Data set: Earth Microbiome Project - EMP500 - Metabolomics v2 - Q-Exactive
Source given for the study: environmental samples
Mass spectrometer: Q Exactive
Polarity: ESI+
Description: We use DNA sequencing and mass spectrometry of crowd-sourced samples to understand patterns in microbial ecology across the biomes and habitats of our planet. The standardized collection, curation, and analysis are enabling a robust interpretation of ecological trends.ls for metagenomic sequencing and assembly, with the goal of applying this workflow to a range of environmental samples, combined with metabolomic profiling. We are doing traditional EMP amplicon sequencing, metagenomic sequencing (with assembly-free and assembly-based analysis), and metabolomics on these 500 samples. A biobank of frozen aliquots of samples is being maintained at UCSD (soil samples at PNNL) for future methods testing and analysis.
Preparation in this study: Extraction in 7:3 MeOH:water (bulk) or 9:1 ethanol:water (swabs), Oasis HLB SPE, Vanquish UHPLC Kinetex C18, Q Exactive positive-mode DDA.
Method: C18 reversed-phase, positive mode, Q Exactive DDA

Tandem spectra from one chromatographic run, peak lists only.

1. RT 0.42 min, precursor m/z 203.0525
peakList <- data.frame(mass_to_charge = c(86.0964, 203.0524, 62.0032, 63.9102),
  I = c(999, 513, 36, 36))

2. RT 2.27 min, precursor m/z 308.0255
peakList <- data.frame(mass_to_charge = c(308.0257, 179.0942, 220.9573, 147.1039, 153.8017, 236.9393, 122.1085, 82.0629, 119.8600),
  I = c(999, 163, 117, 100, 78, 73, 62, 58, 54))

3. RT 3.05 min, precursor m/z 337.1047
peakList <- data.frame(mass_to_charge = c(337.1039, 73.8918),
  I = c(999, 38))

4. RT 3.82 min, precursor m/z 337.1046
peakList <- data.frame(mass_to_charge = c(337.1041, 109.0644),
  I = c(999, 37))

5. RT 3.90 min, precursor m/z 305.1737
peakList <- data.frame(mass_to_charge = c(305.1722, 287.1631, 161.0959, 79.0544, 93.0697, 105.0699, 67.0546, 133.0645, 131.0854, 57.0339),
  I = c(999, 115, 110, 85, 78, 77, 73, 71, 70, 68))

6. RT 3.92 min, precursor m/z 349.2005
peakList <- data.frame(mass_to_charge = c(349.1987, 109.0649, 93.0699, 81.0700, 119.0854, 331.1889, 107.0493, 121.0647, 131.0857, 95.0857),
  I = c(999, 175, 158, 118, 114, 104, 94, 89, 88, 87))

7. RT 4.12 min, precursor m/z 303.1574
peakList <- data.frame(mass_to_charge = c(303.1565, 57.0339, 93.0697, 243.1679, 159.1165, 131.0854, 194.1138, 79.0545, 285.1492, 198.1647),
  I = c(999, 87, 71, 70, 69, 68, 68, 67, 64, 61))

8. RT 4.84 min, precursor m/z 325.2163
peakList <- data.frame(mass_to_charge = c(325.2193, 159.0804, 81.0699, 289.1815, 93.0700, 95.0857, 271.1698, 57.0339, 67.0544, 233.1534),
  I = c(999, 247, 206, 191, 191, 175, 167, 162, 161, 158))

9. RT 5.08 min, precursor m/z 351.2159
peakList <- data.frame(mass_to_charge = c(351.2136, 151.1114, 93.0700, 133.1013, 91.0542, 79.0543, 81.0700, 71.0494, 67.0545, 333.2034),
  I = c(999, 282, 229, 211, 162, 159, 141, 137, 130, 121))

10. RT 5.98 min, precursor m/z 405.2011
peakList <- data.frame(mass_to_charge = c(405.2005, 267.0967, 307.1287, 197.0541, 62.9823, 387.1925, 281.1098, 234.2906, 99.0101),
  I = c(999, 148, 132, 116, 82, 57, 44, 42, 39))

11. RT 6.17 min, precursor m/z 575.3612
peakList <- data.frame(mass_to_charge = c(325.1682, 343.1794, 307.1565, 575.3590),
  I = c(999, 333, 161, 141))

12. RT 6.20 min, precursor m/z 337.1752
peakList <- data.frame(mass_to_charge = c(337.1743, 319.2251, 95.0852, 67.0545, 197.9435, 80.0648, 93.0699, 51.0665, 74.0293, 163.8435),
  I = c(999, 37, 28, 26, 22, 19, 18, 18, 17, 17))

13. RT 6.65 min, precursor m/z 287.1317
peakList <- data.frame(mass_to_charge = c(287.1316, 56.9652, 269.2257, 131.0862, 186.0810),
  I = c(999, 222, 93, 58, 45))

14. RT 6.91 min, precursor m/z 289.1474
peakList <- data.frame(mass_to_charge = c(289.1473, 56.9652, 185.0479, 203.0585, 285.2960, 90.9768, 95.0852),
  I = c(999, 170, 52, 28, 26, 23, 23))

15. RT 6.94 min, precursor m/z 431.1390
peakList <- data.frame(mass_to_charge = c(295.1644, 90.9767, 158.9646, 372.8894, 226.9518, 116.0753, 69.9709),
  I = c(999, 216, 116, 59, 51, 38, 35))

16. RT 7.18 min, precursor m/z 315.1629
peakList <- data.frame(mass_to_charge = c(315.1620, 56.9652, 62.9820, 225.0801, 85.0109, 79.0547, 90.0933),
  I = c(999, 63, 55, 26, 20, 19, 18))

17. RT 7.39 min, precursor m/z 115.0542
peakList <- data.frame(mass_to_charge = c(115.0542, 71.0293, 72.9374, 73.9378, 69.0702, 91.9482, 72.0812, 90.9477, 109.9587),
  I = c(999, 214, 153, 124, 113, 83, 82, 71, 58))

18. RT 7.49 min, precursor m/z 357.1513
peakList <- data.frame(mass_to_charge = c(357.1514, 90.9478, 164.9996, 166.9794, 201.0367, 289.7463, 116.9636, 165.9714, 300.9104, 179.0154),
  I = c(999, 133, 109, 84, 76, 73, 72, 70, 67, 64))

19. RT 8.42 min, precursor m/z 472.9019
peakList <- data.frame(mass_to_charge = c(64.9778, 200.9520, 90.9768, 242.0219, 269.1666, 203.1809, 314.3455, 82.1052),
  I = c(999, 825, 138, 66, 66, 64, 59, 57))

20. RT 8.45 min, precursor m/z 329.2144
peakList <- data.frame(mass_to_charge = c(55.0184, 143.0161, 115.0213, 89.0057, 73.0287, 57.0703, 71.0857),
  I = c(999, 527, 332, 304, 60, 44, 30))

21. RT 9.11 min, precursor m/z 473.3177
peakList <- data.frame(mass_to_charge = c(361.1929, 64.9778, 305.1304, 200.9520, 417.2534, 249.0673, 157.8839, 215.7726),
  I = c(999, 675, 426, 419, 261, 239, 66, 66))

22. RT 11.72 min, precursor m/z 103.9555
peakList <- data.frame(mass_to_charge = c(62.9294, 60.0812),
  I = c(999, 49))

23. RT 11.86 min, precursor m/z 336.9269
peakList <- data.frame(mass_to_charge = c(64.9777, 200.9520),
  I = c(999, 133))

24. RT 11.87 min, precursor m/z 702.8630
peakList <- data.frame(mass_to_charge = c(226.9516, 158.9641, 90.9767, 362.9267, 464.2732, 100.9741),
  I = c(999, 604, 434, 124, 35, 31))

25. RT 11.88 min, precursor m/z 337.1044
peakList <- data.frame(mass_to_charge = c(64.9777, 337.1045, 200.9521),
  I = c(999, 428, 138))

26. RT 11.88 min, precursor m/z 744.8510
peakList <- data.frame(mass_to_charge = c(200.9522, 64.9777, 336.9277, 226.9524, 90.9766, 404.9132, 652.8330, 158.9651, 120.8414, 99.9427),
  I = c(999, 513, 329, 85, 85, 65, 60, 59, 57, 54))

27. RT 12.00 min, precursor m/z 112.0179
peakList <- data.frame(mass_to_charge = c(70.9420, 88.9523, 89.0019, 98.0072, 106.9628, 88.0042),
  I = c(999, 735, 548, 294, 238, 42))

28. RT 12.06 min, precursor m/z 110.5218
peakList <- data.frame(mass_to_charge = c(87.0040, 88.0041, 77.9989, 96.0092, 97.0094, 90.9476, 72.9373),
  I = c(999, 137, 135, 69, 60, 44, 39))

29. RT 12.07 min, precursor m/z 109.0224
peakList <- data.frame(mass_to_charge = c(67.9352, 86.0064, 77.0012, 95.0116, 85.9455, 103.9559, 72.9373),
  I = c(999, 631, 66, 63, 49, 38, 34))

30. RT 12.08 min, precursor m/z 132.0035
peakList <- data.frame(mass_to_charge = c(72.9374, 90.9476, 113.9636, 122.0192, 88.0042, 62.9294, 99.0032, 121.9661, 90.9032, 108.9582),
  I = c(999, 735, 625, 617, 395, 350, 314, 294, 240, 236))

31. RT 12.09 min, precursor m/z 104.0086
peakList <- data.frame(mass_to_charge = c(97.0076, 62.9295, 78.9972, 99.0032, 60.9869),
  I = c(999, 397, 135, 70, 44))
